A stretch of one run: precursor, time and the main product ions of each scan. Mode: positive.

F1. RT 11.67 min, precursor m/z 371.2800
large (> 25 %): 195.0376	227.1658	245.1767	281.2133	299.2241
medium (5–25 %): 163.1494	181.1600	329.0096	353.2714	371.2828

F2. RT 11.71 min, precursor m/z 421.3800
large (> 25 %): 222.2572	280.2365	393.0906	403.3191	404.3206
medium (5–25 %): 292.2172	349.2148	365.1361	376.3864	389.3739

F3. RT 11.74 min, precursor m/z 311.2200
large (> 25 %): 222.1222	223.1246	254.1487	255.1509	311.2163
medium (5–25 %): 115.0398	116.0432	117.0440	221.1188	279.1874

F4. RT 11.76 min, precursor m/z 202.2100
large (> 25 %): 202.2086
small (≤ 5 %): 118.9758	139.8420

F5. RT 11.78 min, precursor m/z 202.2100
large (> 25 %): 85.0705	105.1064	116.9684	131.0202	146.0966	170.0946	199.0972

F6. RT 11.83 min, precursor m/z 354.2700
large (> 25 %): 103.0720	175.0315	282.3010	309.2374	336.2093	337.2664
medium (5–25 %): 267.0533	281.2986	318.2528	321.2400

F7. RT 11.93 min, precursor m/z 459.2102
large (> 25 %): 353.1904	387.1357	403.1518	459.2102
small (≤ 5 %): 297.1144	441.1487	442.3608

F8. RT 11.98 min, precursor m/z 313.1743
large (> 25 %): 253.2422	257.1823	281.2272	295.1578	296.3240
medium (5–25 %): 205.2054	241.1252	271.3225	277.3150	285.2809

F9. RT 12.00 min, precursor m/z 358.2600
large (> 25 %): 341.2626
medium (5–25 %): 191.2025	295.2766	298.1650	302.1374	313.2111	340.2558
small (≤ 5 %): 299.2797	323.1508	326.3111

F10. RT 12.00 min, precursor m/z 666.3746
large (> 25 %): 509.1892	621.3143
medium (5–25 %): 215.1454	223.0532	271.2071	279.1163	335.1803	433.1570	453.1261	565.2520

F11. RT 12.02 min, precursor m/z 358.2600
large (> 25 %): 313.2300	340.1970	341.2284
medium (5–25 %): 191.0858	214.2166	295.2051	298.1948	299.1830	302.0395	326.2311

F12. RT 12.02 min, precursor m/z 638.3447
large (> 25 %): 146.1187	526.1887	582.2491
medium (5–25 %): 270.8891	393.0884	394.0939	525.1880	581.2431
small (≤ 5 %): 527.5746	572.4013

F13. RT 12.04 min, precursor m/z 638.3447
large (> 25 %): 582.2495
medium (5–25 %): 526.2864	581.1942	583.2559	620.5258	621.2845
small (≤ 5 %): 607.5547	608.5471

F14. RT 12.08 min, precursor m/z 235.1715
large (> 25 %): 179.0992	217.1421
medium (5–25 %): 121.1191	151.1288	179.8504	193.0065	207.1972	217.7677
small (≤ 5 %): 57.0891	163.1643

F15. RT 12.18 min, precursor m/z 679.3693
large (> 25 %): 553.0500	602.4802	619.2263	623.2897	635.0504	643.3108	658.4296	661.3401	662.1987	667.4786

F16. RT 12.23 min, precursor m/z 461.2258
large (> 25 %): 353.1768	405.1343
small (≤ 5 %): 297.0976	349.0621

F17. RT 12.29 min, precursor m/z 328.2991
large (> 25 %): 98.9850	195.0385
medium (5–25 %): 91.1231	101.0029	122.0291	150.9601	199.0970

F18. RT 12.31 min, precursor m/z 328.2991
large (> 25 %): 250.9253	253.0209	311.2795
medium (5–25 %): 175.0499	177.0191	209.1638	251.9914	272.1552	283.2781	293.2002

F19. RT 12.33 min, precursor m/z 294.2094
large (> 25 %): 221.0827	276.2072	277.1444
medium (5–25 %): 170.0779	210.1300	224.2620	259.1549

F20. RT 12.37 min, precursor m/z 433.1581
large (> 25 %): 279.0631	320.9498	322.9165	377.0786
medium (5–25 %): 215.1937	223.0202	244.9422	335.2025	378.0128	415.4181

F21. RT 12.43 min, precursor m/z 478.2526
large (> 25 %): 422.3338	433.2411	446.2271	449.2882	460.3359	461.2926
medium (5–25 %): 340.2302	371.4346	417.9831	443.3690

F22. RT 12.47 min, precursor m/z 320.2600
large (> 25 %): 285.1768	302.2433	303.2022
medium (5–25 %): 197.0764	208.1479	257.2831	260.3210	274.2982	275.1599	278.8776

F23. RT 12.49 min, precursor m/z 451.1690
large (> 25 %): 387.1519	395.0711	433.1033
medium (5–25 %): 331.0987

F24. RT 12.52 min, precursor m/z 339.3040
large (> 25 %): 294.1706	307.2474	321.1728
medium (5–25 %): 211.0768	267.1375	275.0599	283.1747	295.2783	303.2982	322.2334

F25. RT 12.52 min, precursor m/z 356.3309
large (> 25 %): 285.0120	286.0118	287.0084	318.2424
medium (5–25 %): 151.8965	238.0166	324.3695

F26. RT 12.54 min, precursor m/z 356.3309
large (> 25 %): 268.0468	284.2670	311.2558	318.3316	325.1828	338.2582	339.2618
medium (5–25 %): 244.9526	267.1379	324.1695

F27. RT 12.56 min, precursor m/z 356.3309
large (> 25 %): 284.2521	311.2030	326.1037	338.1759	339.2255
medium (5–25 %): 266.9135	267.9841	295.9723	318.3489	320.3145

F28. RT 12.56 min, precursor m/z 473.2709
large (> 25 %): 409.1780
medium (5–25 %): 166.0804	410.1813
small (≤ 5 %): 158.0779	285.3041	468.7521

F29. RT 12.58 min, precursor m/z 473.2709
large (> 25 %): 387.1736	455.1080	456.1624
medium (5–25 %): 389.1156	409.1837	410.1600	441.1183	446.8104
small (≤ 5 %): 417.2218	437.2475

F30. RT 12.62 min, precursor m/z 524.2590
large (> 25 %): 451.2000	469.1190	482.2634	506.1461	507.1478
medium (5–25 %): 479.2195	481.2818	488.3867	492.2860	504.5874

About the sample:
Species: Mus musculus
MS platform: LTQ Orbitrap Velos
Preparation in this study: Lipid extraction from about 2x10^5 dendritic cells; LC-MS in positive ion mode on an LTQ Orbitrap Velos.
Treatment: West Nile virus wild type (WNV-NY)
Time: 8 h
Method: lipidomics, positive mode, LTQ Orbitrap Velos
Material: dendritic cells
Data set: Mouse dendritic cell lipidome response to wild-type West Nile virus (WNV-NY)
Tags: omics, proteomics, West Nile virus
MassIVE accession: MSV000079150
